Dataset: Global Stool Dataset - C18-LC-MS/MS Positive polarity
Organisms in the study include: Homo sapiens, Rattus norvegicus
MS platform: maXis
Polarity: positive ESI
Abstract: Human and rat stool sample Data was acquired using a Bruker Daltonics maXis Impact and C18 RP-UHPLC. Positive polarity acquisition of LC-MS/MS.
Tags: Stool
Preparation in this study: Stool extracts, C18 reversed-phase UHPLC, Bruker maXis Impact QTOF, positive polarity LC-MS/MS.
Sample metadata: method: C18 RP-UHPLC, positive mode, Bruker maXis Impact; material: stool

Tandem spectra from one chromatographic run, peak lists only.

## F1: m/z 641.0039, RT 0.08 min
602.021|100
582.015|51
603.020|38
472.912|27
328.006|27
287.939|24
545.579|20
474.414|19
531.246|19
227.974|17
329.008|17
518.003|17
446.268|17
503.411|16
467.828|15
540.964|15
622.030|15
291.998|15
350.227|15
352.941|15
579.771|15
566.444|15

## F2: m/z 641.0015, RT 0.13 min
602.023|100
338.005|22
518.014|22
357.945|20
582.016|20
619.967|20
189.051|20
516.783|18
423.877|18
507.027|18
579.427|18
603.017|17
640.999|17
327.960|17
308.980|16
447.151|16
140.998|15
372.446|15
455.989|15
539.712|15
174.013|15
427.655|15

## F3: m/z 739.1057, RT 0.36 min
118.086|100
622.029|46
100.075|23
101.061|18
695.972|10
119.090|9
623.027|8
455.980|7
677.967|7
713.976|7
351.109|7
397.859|6
576.941|6
102.064|6
591.530|6
602.026|6
575.304|6
508.263|6
228.903|6
667.676|5
347.876|5
457.961|5

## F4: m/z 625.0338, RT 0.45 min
622.029|100
623.031|40
540.004|15
558.015|6
477.988|6
541.006|5
393.969|5
455.987|4
415.971|4
475.992|3
331.954|3
413.976|2

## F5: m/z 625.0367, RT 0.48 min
622.028|100
623.031|29
540.005|13
477.988|7
558.015|5
475.991|4
393.970|4
455.987|3
541.006|3
331.955|3
415.972|2
413.975|2
289.942|2

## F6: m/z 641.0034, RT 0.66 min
602.022|100
637.971|56
582.016|41
207.031|37
394.428|33
537.993|32
486.871|31
410.428|30
490.836|29
380.012|28
389.375|28
500.783|28
280.832|27
378.831|27
424.913|27
311.081|26
453.983|26
505.832|26
204.123|26
503.807|26
613.642|26
484.720|25

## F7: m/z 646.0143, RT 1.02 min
644.011|100
622.033|12
262.890|11
437.201|10
455.132|9
456.303|9
540.019|9
306.967|8
442.831|8
540.987|8
290.824|8
355.058|8
448.375|8
459.848|8
553.390|8
581.654|8
643.886|8
186.110|7
360.251|7
393.955|7
464.910|7
311.168|7

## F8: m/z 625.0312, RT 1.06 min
622.028|100
623.031|36
540.004|15
477.988|6
393.970|5
541.008|4
558.014|4
455.986|4
475.991|4
415.972|3
331.952|3
413.977|3
559.017|2
125.992|2

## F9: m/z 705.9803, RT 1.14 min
705.983|100
602.021|82
622.022|36
644.012|33
685.965|24
645.006|22
686.981|18
84.956|18
657.982|15
618.003|15
480.831|14
444.527|14
512.859|13
582.019|13
622.097|13
537.925|13
655.678|13
658.987|13
329.167|12
521.857|12
287.939|12
537.838|12

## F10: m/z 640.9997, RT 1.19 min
602.020|100
540.010|48
603.027|45
393.986|44
455.985|41
640.998|38
186.976|31
562.007|30
433.513|28
582.008|28
543.014|28
290.926|27
259.961|27
517.986|27
540.141|25
279.979|25
434.810|25
208.966|24
545.263|24
305.919|24
503.375|23
522.001|23

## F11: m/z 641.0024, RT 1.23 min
602.019|100
582.022|44
641.000|30
522.013|23
455.976|19
471.439|19
603.013|18
606.737|18
121.015|18
447.067|18
238.111|16
387.905|16
469.852|16
504.871|16
335.062|15
544.479|15
588.762|15
481.822|15
515.803|15
518.023|15
530.958|15
269.083|14

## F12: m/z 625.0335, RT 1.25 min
622.029|100
623.031|34
540.005|14
477.987|7
558.015|5
541.007|4
413.977|4
393.971|4
475.992|4
455.987|4
331.954|3
415.971|2
351.958|2

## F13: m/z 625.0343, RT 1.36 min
622.029|100
623.031|36
540.004|19
477.988|8
558.013|6
475.994|5
393.970|5
455.986|5
541.008|5
331.953|3
413.975|3
415.972|3
351.959|2

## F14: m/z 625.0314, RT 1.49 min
622.029|100
623.031|35
540.005|14
477.989|6
558.016|6
455.984|4
393.970|4
541.006|4
475.994|3
413.975|3
331.955|3
415.971|3

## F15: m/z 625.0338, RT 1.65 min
622.028|100
623.030|34
540.004|16
558.015|5
477.988|5
393.970|4
475.992|3
541.006|3
455.988|3
351.960|3
413.975|2

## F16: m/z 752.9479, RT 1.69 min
129.052|100
705.984|23
711.916|23
644.018|18
724.001|18
132.103|17
731.934|16
602.022|16
687.945|16
589.650|16
540.006|15
622.018|15
204.985|15
545.927|15
645.016|15
719.082|15
536.787|14
713.940|14
709.909|13
618.231|13
130.059|12
749.935|12

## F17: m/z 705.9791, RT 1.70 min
705.977|100
602.022|60
622.027|27
644.006|25
685.979|23
582.019|21
517.999|18
603.026|13
574.484|12
523.817|11
665.966|11
191.965|11
623.023|11
84.962|10
356.881|10
591.037|9
606.703|9
690.004|9
542.009|9
561.998|9
134.934|9
533.967|9

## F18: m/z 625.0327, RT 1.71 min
622.028|100
623.030|33
540.004|15
477.988|7
558.017|6
393.970|6
475.992|5
541.009|4
413.977|3
415.971|3
455.988|3
331.954|3
289.942|2

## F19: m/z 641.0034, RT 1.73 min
602.018|100
540.002|27
325.817|20
450.736|19
542.000|18
235.090|18
297.997|16
356.952|16
456.898|16
587.706|15
311.951|15
191.957|15
395.867|15
455.989|15
609.924|15
474.492|14
603.028|14
313.195|13
396.884|13
415.365|13
546.852|13
582.017|13

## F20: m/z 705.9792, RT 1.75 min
705.979|100
602.023|58
644.011|43
622.023|32
689.993|18
623.020|18
535.742|16
685.968|15
688.029|14
691.013|14
84.962|13
351.974|13
540.001|12
538.029|11
567.832|11
603.020|11
657.961|11
644.998|10
678.000|10
446.037|10
310.988|10
582.006|10

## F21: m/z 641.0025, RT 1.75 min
602.020|100
282.948|51
414.486|32
538.004|32
542.014|32
293.192|30
490.964|30
603.056|29
125.990|28
290.058|26
601.728|26
617.169|26
510.511|25
540.001|25
511.860|25
562.022|24
604.971|24
586.993|23
305.993|22
533.825|22
538.188|22
551.974|22

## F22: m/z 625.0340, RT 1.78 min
622.028|100
623.031|33
540.005|16
477.987|7
558.015|6
393.970|4
541.007|4
331.953|3
455.985|3
475.991|3
415.973|3
413.975|3
289.944|2

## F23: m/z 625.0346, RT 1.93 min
622.029|100
623.030|31
540.004|15
477.988|7
558.015|5
393.969|4
475.994|4
541.008|3
415.971|3
455.989|3
331.952|2
413.976|2

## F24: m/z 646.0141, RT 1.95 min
644.009|100
539.319|11
453.449|11
175.880|9
377.806|9
526.322|9
186.995|8
603.021|8
492.899|8
643.937|8
552.095|8
530.307|7
602.026|7
341.112|7
337.939|7
428.947|7
522.589|7
355.766|7
522.003|7
364.387|6
441.059|6
202.969|6

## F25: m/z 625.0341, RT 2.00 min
622.028|100
623.030|33
540.005|16
477.988|7
558.017|7
541.008|5
393.970|4
475.991|4
455.987|4
415.970|3
413.975|3
331.954|3
289.940|2

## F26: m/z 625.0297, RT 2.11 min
622.029|100
623.031|34
540.006|14
477.989|7
558.014|4
393.972|4
475.993|3
541.007|3
455.987|3
413.974|3
415.971|3

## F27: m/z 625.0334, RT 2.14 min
622.029|100
623.030|34
540.004|16
477.989|6
558.015|6
541.009|5
393.971|4
455.986|4
475.993|3
413.976|3
331.953|3
415.971|3
351.959|2

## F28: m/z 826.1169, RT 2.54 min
622.028|100
188.072|58
205.098|17
623.031|9
609.859|8
511.378|7
500.863|7
572.812|7
126.055|7
169.079|7
189.073|7
555.745|6
636.370|6
645.900|6
755.699|6
146.061|6
678.197|6
412.340|6
422.919|6
209.084|6
430.839|6
540.003|6

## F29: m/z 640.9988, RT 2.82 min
602.022|100
603.020|32
318.002|17
469.999|16
560.762|15
471.081|15
619.977|14
582.016|14
539.991|14
511.951|13
322.949|13
602.172|13
353.969|13
382.987|13
352.945|13
475.094|13
583.031|13
250.953|12
311.025|12
518.002|12
393.978|12
311.946|12

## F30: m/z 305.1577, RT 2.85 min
305.155|100
303.136|16
84.079|11
110.072|11
99.027|11
221.117|11
223.037|11
227.030|10
179.106|10
226.150|10
208.062|10
174.902|10
233.068|10
246.114|10
205.102|9
165.006|9
186.010|9
206.125|9
201.056|9
236.078|9
120.079|9
228.885|9

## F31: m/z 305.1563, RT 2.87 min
305.157|100
120.080|18
175.130|13
166.873|10
103.082|10
165.006|9
214.999|8
202.935|8
115.009|8
137.011|8
281.922|7
132.083|7
159.014|7
227.111|7
145.980|7
244.916|7
158.090|7
154.993|7
162.090|7
262.922|7
176.120|6
149.066|6

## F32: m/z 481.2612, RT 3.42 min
481.260|100
200.146|10
349.119|10
119.063|9
281.899|9
304.895|9
199.118|9
120.080|9
277.712|9
305.103|9
454.424|9
254.039|9
402.676|9
329.023|8
172.094|8
128.058|8
314.223|8
356.806|8
175.074|8
254.097|8
177.016|7
215.068|7

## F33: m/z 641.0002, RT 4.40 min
602.020|100
603.023|22
602.274|17
520.537|15
319.138|15
485.096|15
424.122|15
622.041|14
517.993|14
585.135|14
164.078|14
205.096|14
415.106|13
544.911|13
271.102|13
333.150|13
506.391|13
294.231|13
347.120|13
224.044|13
297.988|13
379.117|13

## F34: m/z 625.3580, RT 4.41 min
622.028|100
623.030|30
540.005|13
477.989|7
558.014|4
541.006|4
475.992|4
593.331|4
455.985|3
393.969|3
468.246|3
413.976|3
331.955|3
415.972|2

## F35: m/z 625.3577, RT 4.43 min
622.029|100
623.031|31
540.005|14
541.007|5
477.989|5
558.015|5
393.969|4
475.994|3
415.972|2
455.985|2
413.976|2

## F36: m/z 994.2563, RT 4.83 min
373.235|100
644.011|64
374.238|33
645.010|14
646.012|8
622.029|8
355.221|8
775.131|7
733.705|6
175.040|6
324.086|6
979.264|6
510.897|6
660.508|5
683.197|5
864.681|5
569.249|5
633.362|5
447.272|5
655.490|5
916.357|5
623.035|5

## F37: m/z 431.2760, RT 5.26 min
431.276|100
429.254|20
195.135|19
187.149|16
305.923|13
307.996|13
231.129|13
254.207|12
310.919|12
121.065|12
123.121|12
270.987|12
95.084|11
182.991|11
295.252|11
351.232|11
179.003|11
245.153|11
251.136|11
99.082|11
317.092|11
175.146|11

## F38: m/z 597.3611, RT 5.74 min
180.101|100
429.235|18
181.105|17
305.186|10
399.177|9
475.133|9
206.002|9
346.190|9
454.551|8
431.248|8
109.100|8
143.105|8
176.984|8
299.166|8
413.238|8
384.241|8
117.095|8
172.015|8
195.088|7
578.417|7
362.075|7
412.316|7

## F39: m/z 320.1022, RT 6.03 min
252.115|100
176.144|50
254.110|41
253.119|31
212.084|17
158.013|14
149.094|14
255.115|14
145.091|12
112.108|12
142.072|12
251.082|11
189.160|11
205.107|11
229.957|10
290.838|10
97.995|10
109.988|10
171.135|10
220.077|10
231.985|10
251.000|10

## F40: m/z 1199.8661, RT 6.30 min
415.281|100
416.283|22
807.563|20
413.267|20
433.292|19
808.568|16
434.299|9
809.575|6
417.294|5
980.465|4
806.552|4
871.470|4
964.704|4
984.510|3
220.148|3
930.440|3
987.375|3
1015.403|3
530.761|3
646.208|3
707.015|3
552.114|3

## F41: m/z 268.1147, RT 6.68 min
98.984|100
80.974|13
100.081|10
101.061|9
187.112|9
47.951|7
262.932|7
229.084|7
131.000|7
229.147|6
166.063|6
212.864|6
135.015|6
228.903|6
242.008|6
116.970|6
116.994|6
212.146|6
218.044|6
183.031|6
141.960|5
147.116|5

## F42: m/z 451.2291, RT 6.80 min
451.228|100
271.053|14
357.941|12
363.230|10
449.257|10
309.106|10
435.297|9
265.184|9
311.260|9
248.807|9
324.925|9
286.082|9
183.004|9
220.057|9
285.260|9
107.967|8
286.020|8
370.155|8
131.070|8
306.922|8
419.757|8
124.087|8

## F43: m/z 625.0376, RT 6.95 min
622.029|100
623.031|34
540.004|16
558.016|6
477.989|5
541.008|4
393.970|4
413.975|4
455.985|3
415.972|3
331.953|3
475.993|2
351.959|2

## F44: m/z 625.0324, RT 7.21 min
622.029|100
623.032|36
540.005|14
477.989|8
558.015|6
455.986|5
541.009|5
393.968|4
475.993|4
413.976|4
331.952|3
415.975|3
457.984|3
333.948|2
478.994|2
351.961|2

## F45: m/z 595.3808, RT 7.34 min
595.380|100
301.140|12
176.036|7
186.094|6
171.117|6
140.998|5
119.050|5
227.021|5
145.064|5
282.864|5
403.047|4
426.016|4
172.097|4
423.026|4
593.350|4
104.110|4
243.128|4
296.812|4
474.999|4
244.874|4
280.895|4
453.052|4

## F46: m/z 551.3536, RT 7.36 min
551.354|100
172.096|7
213.047|5
259.119|4
243.126|4
287.949|4
404.089|4
287.150|4
212.090|4
315.109|4
321.162|4
127.035|3
195.071|3
223.133|3
321.069|3
329.049|3
465.248|3
155.069|3
497.062|3
104.106|3
216.871|3
292.878|3

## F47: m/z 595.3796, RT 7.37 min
595.381|100
319.227|13
162.062|13
123.126|11
164.935|11
193.058|10
192.026|10
186.113|10
500.223|9
518.367|9
579.187|9
296.151|9
305.864|9
378.943|9
249.080|9
399.920|8
356.074|8
400.190|8
441.059|8
413.176|8
397.994|7
469.254|7

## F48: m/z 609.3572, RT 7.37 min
609.360|100
606.427|19
551.356|16
607.433|13
260.125|11
302.141|11
80.955|10
377.096|10
402.086|10
606.742|10
246.139|9
499.610|9
213.012|9
576.807|9
490.198|9
172.099|9
103.074|9
184.978|9
335.208|9
224.935|8
411.831|8
283.855|8

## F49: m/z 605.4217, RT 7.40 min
605.423|100
89.065|7
397.883|6
345.244|6
437.338|6
519.164|5
542.241|5
132.989|5
163.150|5
335.870|5
358.073|5
521.095|5
165.093|5
167.110|5
264.931|5
301.144|5
207.125|5
296.853|5
545.190|5
233.179|5
425.823|5
494.981|5

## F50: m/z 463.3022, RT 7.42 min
463.302|100
405.109|12
164.924|11
167.992|10
383.255|9
365.234|9
363.238|9
171.063|9
421.216|8
155.930|8
101.057|8
244.874|8
218.053|7
226.111|7
303.030|7
309.117|7
193.013|7
201.076|7
201.860|7
352.153|7
121.058|7
137.137|7

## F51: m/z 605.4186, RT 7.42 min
605.419|100
132.994|21
244.903|18
377.254|17
550.224|16
190.020|15
146.067|14
418.833|13
201.081|13
227.969|13
386.004|13
235.114|12
551.376|12
301.138|12
375.245|12
217.076|11
287.002|11
464.408|11
425.167|11
484.304|11
522.117|11
254.106|11

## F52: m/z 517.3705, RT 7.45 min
517.368|100
338.967|11
176.976|11
201.143|9
434.193|9
172.887|9
159.007|9
256.912|9
293.887|9
323.947|9
397.070|9
398.847|9
319.024|8
169.985|8
456.282|8
329.074|8
134.085|8
170.987|8
185.980|8
339.224|8
140.963|7
302.937|7

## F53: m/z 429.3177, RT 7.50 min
429.318|100
147.118|14
258.975|11
156.927|10
197.138|10
261.170|10
129.100|9
234.082|9
295.047|9
321.123|9
159.122|9
233.148|8
299.201|8
163.028|8
183.047|8
147.085|8
186.102|8
243.212|8
109.102|8
151.107|8
131.084|8
182.056|8

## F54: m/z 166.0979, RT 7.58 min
124.089|100
125.087|16
123.095|16
92.055|14
83.058|10
104.059|9
107.058|8
150.070|7
125.923|7
119.969|7
151.058|7
84.960|6
121.028|6

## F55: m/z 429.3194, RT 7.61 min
429.317|100
311.299|22
172.097|9
343.179|8
312.297|6
351.806|6
87.047|5
133.098|5
253.156|5
270.128|5
401.217|5
140.996|5
170.057|5
405.161|5
254.095|5
370.312|5
382.100|5
409.213|5
136.921|5
156.995|5
413.291|5
287.241|4

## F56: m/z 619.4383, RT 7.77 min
540.006|100
619.437|49
477.989|47
558.016|37
393.970|30
475.994|23
455.988|22
413.975|15
415.973|12
331.954|12
290.930|11
541.004|8
353.956|8
391.973|8
416.958|8
269.938|7
351.961|7
311.946|7
349.962|7
395.967|7
274.931|6
289.943|6

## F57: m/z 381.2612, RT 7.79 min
381.260|100
343.212|14
295.184|13
97.969|12
77.004|12
195.035|11
228.927|11
261.178|11
111.039|10
192.967|10
222.061|10
219.114|10
255.948|9
112.960|9
321.201|9
194.985|8
127.030|8
161.056|8
221.126|8
294.047|8
325.126|8
244.983|8

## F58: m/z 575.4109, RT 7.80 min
575.411|100
172.097|7
400.103|3
165.068|3
295.238|3
336.104|3
211.148|3
217.109|3
272.026|3
446.218|3
457.978|3
301.150|3
173.044|3
176.060|3
245.070|3
448.283|3
342.969|3
350.994|3
220.898|3
349.207|3
290.926|3
150.070|3

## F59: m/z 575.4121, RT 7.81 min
575.411|100
180.939|3
275.059|3
383.123|3
288.915|3
314.213|3
469.986|2
152.067|2
371.170|2
458.953|2
540.317|2
348.844|2
418.146|2
469.280|2
568.899|2
187.072|2
367.147|2
339.246|2
347.227|2
150.048|2
303.196|2
386.923|2

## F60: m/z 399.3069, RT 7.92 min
399.307|100
117.961|11
115.966|11
217.109|10
231.186|7
287.939|7
164.096|6
242.002|6
187.150|6
287.962|6
218.937|6
327.078|6
281.905|5
187.115|5
245.216|5
101.948|5
119.956|5
172.068|5
339.975|5
280.892|5
307.975|5
179.975|5

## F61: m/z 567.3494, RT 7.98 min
567.344|100
398.950|12
465.763|12
355.193|11
208.906|10
214.006|10
244.103|10
281.294|10
217.035|10
430.023|9
283.828|9
296.196|9
172.096|9
438.887|9
507.309|9
149.132|8
221.081|8
346.979|8
495.308|8
164.932|8
210.920|8
334.822|8

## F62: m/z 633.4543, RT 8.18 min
633.455|100
95.925|17
167.985|14
80.948|13
120.043|11
525.225|11
301.133|11
405.718|11
332.027|10
352.228|10
244.915|9
404.909|9
466.957|9
161.019|9
459.013|9
217.889|8
252.941|8
262.043|8
305.242|8
373.787|8
591.332|8
217.082|8

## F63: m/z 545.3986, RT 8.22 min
545.399|100
184.889|12
156.947|7
240.094|7
343.230|6
271.207|6
180.888|6
190.939|6
441.991|5
252.922|5
334.178|5
230.141|5
314.901|5
218.159|5
485.320|5
218.864|5
243.045|5
164.930|5
493.447|5
407.277|4
453.170|4
543.492|4
